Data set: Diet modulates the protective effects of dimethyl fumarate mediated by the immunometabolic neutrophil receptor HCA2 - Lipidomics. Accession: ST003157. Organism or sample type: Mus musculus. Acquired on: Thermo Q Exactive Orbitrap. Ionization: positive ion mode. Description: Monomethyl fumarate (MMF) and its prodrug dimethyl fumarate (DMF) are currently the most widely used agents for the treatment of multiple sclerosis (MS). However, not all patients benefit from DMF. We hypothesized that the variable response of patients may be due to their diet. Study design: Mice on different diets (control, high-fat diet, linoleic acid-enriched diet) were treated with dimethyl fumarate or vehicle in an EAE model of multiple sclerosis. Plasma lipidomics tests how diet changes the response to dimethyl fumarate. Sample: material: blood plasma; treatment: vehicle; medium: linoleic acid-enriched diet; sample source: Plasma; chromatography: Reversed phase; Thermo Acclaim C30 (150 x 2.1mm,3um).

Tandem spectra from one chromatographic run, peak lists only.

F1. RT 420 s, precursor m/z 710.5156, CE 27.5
91.951 <33>, 108.094 <8>, 183.157 <8>, 184.074 <9>, 222.975 <9>, 276.297 <11>, 710.522 <100>

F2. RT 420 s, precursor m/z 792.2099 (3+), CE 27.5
177.113 <6>, 184.073 <26>, 218.801 <6>, 246.009 <6>, 305.188 <6>, 309.279 <100>, 310.284 <24>, 321.535 <6>, 325.347 <6>, 460.193 <7>,
460.367 <7>, 480.457 <7>, 529.157 <7>, 589.314 <6>, 1226.647 <8>, 1403.662 <11>, 1608.563 <9>, 1917.588 <9>

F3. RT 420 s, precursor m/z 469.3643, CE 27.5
60.946 <14>, 91.953 <38>, 112.875 <15>, 180.178 <16>, 240.181 <20>, 306.123 <18>, 433.362 <19>, 469.368 <100>

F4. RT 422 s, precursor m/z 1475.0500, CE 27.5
118.870 <46>, 184.093 <43>, 210.887 <43>, 298.128 <52>, 326.363 <45>, 336.048 <44>, 445.140 <46>, 514.460 <100>, 533.304 <50>, 638.456 <94>,
862.936 <56>, 1027.006 <53>

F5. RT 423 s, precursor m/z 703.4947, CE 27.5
86.097 <13>, 87.100 <6>, 91.954 <9>, 112.889 <4>, 146.982 <35>, 147.986 <5>, 148.987 <8>, 184.074 <100>, 185.077 <22>, 186.079 <8>,
294.934 <4>, 496.445 <7>, 498.450 <10>, 520.433 <9>, 685.834 <4>

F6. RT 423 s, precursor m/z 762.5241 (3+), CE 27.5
182.045 <4>, 184.074 <26>, 272.549 <5>, 309.280 <100>, 310.284 <14>, 481.236 <25>, 591.872 <5>, 914.858 <6>, 944.612 <6>, 1106.575 <6>,
1208.115 <7>

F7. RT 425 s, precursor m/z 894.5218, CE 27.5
86.097 <39>, 89.958 <8>, 91.953 <49>, 132.918 <8>, 146.982 <43>, 309.279 <13>, 502.508 <9>, 560.318 <9>, 643.473 <100>, 767.461 <31>,
826.525 <19>

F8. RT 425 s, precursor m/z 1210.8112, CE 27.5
91.948 <17>, 91.953 <19>, 159.798 <9>, 258.946 <9>, 259.170 <100>, 395.332 <10>, 422.690 <10>, 922.062 <10>, 1078.204 <13>

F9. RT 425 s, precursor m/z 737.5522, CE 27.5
91.949 <63>, 91.955 <38>, 117.857 <19>, 184.074 <100>, 354.947 <20>, 509.259 <28>, 604.120 <22>, 681.068 <22>

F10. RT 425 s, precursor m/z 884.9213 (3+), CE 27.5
202.588 <27>, 211.180 <27>, 217.134 <31>, 253.373 <35>, 309.281 <100>, 351.598 <31>, 604.250 <38>, 767.463 <47>, 807.457 <39>, 848.641 <41>,
1208.391 <51>, 1472.641 <54>

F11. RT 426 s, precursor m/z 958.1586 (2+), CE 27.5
133.086 <21>, 141.207 <13>, 175.690 <16>, 222.732 <18>, 307.264 <28>, 309.281 <100>, 476.339 <23>, 502.253 <21>, 596.360 <26>, 1087.696 <32>,
1345.310 <30>, 1581.155 <33>

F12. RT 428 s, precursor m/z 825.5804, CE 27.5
86.097 <8>, 91.951 <11>, 181.893 <3>, 184.074 <100>, 185.078 <10>, 337.298 <4>, 457.942 <4>, 755.184 <3>

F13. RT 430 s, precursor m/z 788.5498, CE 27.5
91.951 <34>, 119.024 <10>, 136.905 <10>, 148.004 <100>, 154.814 <10>, 184.074 <60>, 306.010 <11>, 396.323 <12>, 481.232 <22>, 502.261 <14>,
520.274 <12>, 623.564 <12>, 680.669 <12>

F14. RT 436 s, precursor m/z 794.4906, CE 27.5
86.097 <36>, 91.949 <20>, 109.102 <5>, 146.982 <100>, 162.956 <4>, 184.074 <15>, 247.997 <3>, 314.954 <3>, 319.945 <3>, 350.150 <3>,
521.460 <33>, 543.440 <71>, 611.465 <9>, 634.795 <4>, 667.434 <37>, 726.507 <22>, 735.441 <5>

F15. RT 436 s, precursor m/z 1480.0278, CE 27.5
138.112 <9>, 146.982 <82>, 184.074 <9>, 521.456 <15>, 541.479 <13>, 543.442 <42>, 593.455 <100>, 667.430 <31>, 717.443 <32>, 726.505 <30>,
776.518 <29>, 1019.244 <11>, 1439.106 <11>

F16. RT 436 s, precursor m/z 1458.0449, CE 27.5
184.074 <100>, 704.526 <4>, 918.169 <3>

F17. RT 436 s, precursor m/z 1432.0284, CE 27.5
126.056 <11>, 146.982 <7>, 184.074 <100>, 186.077 <11>, 204.088 <27>, 220.746 <5>, 264.270 <21>, 371.814 <5>, 520.511 <7>, 619.638 <5>,
765.646 <5>, 1358.162 <6>

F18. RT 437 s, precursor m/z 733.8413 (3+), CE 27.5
177.111 <5>, 184.074 <69>, 185.077 <19>, 186.078 <14>, 227.264 <5>, 309.280 <100>, 310.283 <23>, 343.842 <6>, 538.184 <8>, 1512.989 <8>,
2135.634 <8>

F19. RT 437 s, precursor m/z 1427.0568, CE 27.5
112.970 <51>, 146.983 <73>, 180.101 <43>, 186.225 <48>, 214.763 <45>, 540.476 <100>, 541.484 <68>, 664.471 <74>, 665.476 <84>, 716.478 <57>,
724.562 <54>, 767.596 <47>, 965.975 <54>

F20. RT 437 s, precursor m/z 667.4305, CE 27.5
66.937 <20>, 91.950 <76>, 146.982 <100>, 167.921 <29>, 220.814 <25>, 239.273 <28>

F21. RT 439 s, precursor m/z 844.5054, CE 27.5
65.939 <5>, 86.097 <26>, 91.950 <8>, 91.956 <3>, 146.982 <48>, 184.074 <16>, 285.244 <7>, 489.236 <3>, 571.475 <11>, 593.456 <100>,
717.449 <35>, 776.525 <16>

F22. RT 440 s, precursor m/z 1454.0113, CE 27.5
114.961 <28>, 146.982 <97>, 397.208 <30>, 593.450 <100>, 776.516 <55>, 1399.688 <34>

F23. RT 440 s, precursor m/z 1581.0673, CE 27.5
129.626 <22>, 134.293 <24>, 146.982 <57>, 350.453 <37>, 510.695 <48>, 593.456 <100>, 643.476 <65>, 1093.383 <53>

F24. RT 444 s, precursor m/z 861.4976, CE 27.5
65.076 <22>, 86.097 <32>, 91.953 <100>, 131.924 <20>, 146.983 <44>, 185.849 <27>, 287.017 <22>, 339.338 <26>, 593.456 <76>, 603.949 <29>,
620.478 <49>, 693.429 <26>, 717.443 <32>, 847.209 <29>

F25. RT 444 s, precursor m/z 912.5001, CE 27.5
86.097 <53>, 89.060 <40>, 91.950 <100>, 146.982 <95>, 159.199 <28>, 171.858 <31>, 176.972 <27>, 265.948 <32>, 593.454 <96>, 669.484 <48>,
896.669 <40>

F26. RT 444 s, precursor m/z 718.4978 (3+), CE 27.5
149.252 <5>, 184.074 <10>, 309.279 <100>, 310.284 <9>, 321.954 <8>, 366.301 <8>, 445.133 <8>, 454.547 <8>, 594.459 <10>, 661.873 <9>,
950.415 <10>, 1248.751 <10>, 1347.124 <11>

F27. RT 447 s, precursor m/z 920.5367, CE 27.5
79.055 <3>, 86.097 <32>, 89.060 <5>, 91.950 <11>, 120.000 <4>, 146.982 <45>, 181.169 <3>, 350.858 <3>, 647.505 <8>, 669.373 <4>,
669.488 <100>, 793.484 <19>, 852.545 <12>

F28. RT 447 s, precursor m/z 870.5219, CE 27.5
86.097 <31>, 89.060 <3>, 91.953 <7>, 146.982 <57>, 295.083 <3>, 309.279 <4>, 311.258 <5>, 489.237 <4>, 597.490 <11>, 619.473 <100>,
619.576 <5>, 743.464 <26>, 802.539 <22>

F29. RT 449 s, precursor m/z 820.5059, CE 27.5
86.097 <37>, 91.949 <4>, 146.982 <100>, 465.241 <4>, 547.474 <24>, 569.456 <80>, 637.480 <6>, 693.449 <34>, 752.522 <25>, 761.470 <4>

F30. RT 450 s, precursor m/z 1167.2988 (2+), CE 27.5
434.873 <8>, 547.476 <26>, 569.455 <100>, 570.460 <42>, 619.471 <50>, 620.476 <20>, 669.486 <68>, 670.492 <13>, 693.450 <70>, 694.459 <20>,
743.468 <19>, 752.525 <81>, 753.531 <21>, 793.486 <33>, 794.495 <13>, 803.552 <17>, 852.561 <33>, 853.558 <15>
